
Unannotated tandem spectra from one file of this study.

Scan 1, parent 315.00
145.000[100];
265.000[36];
63.000[30];
106.000[17];
168.000[14];
125.000[14];
83.000[8];
216.000[3]
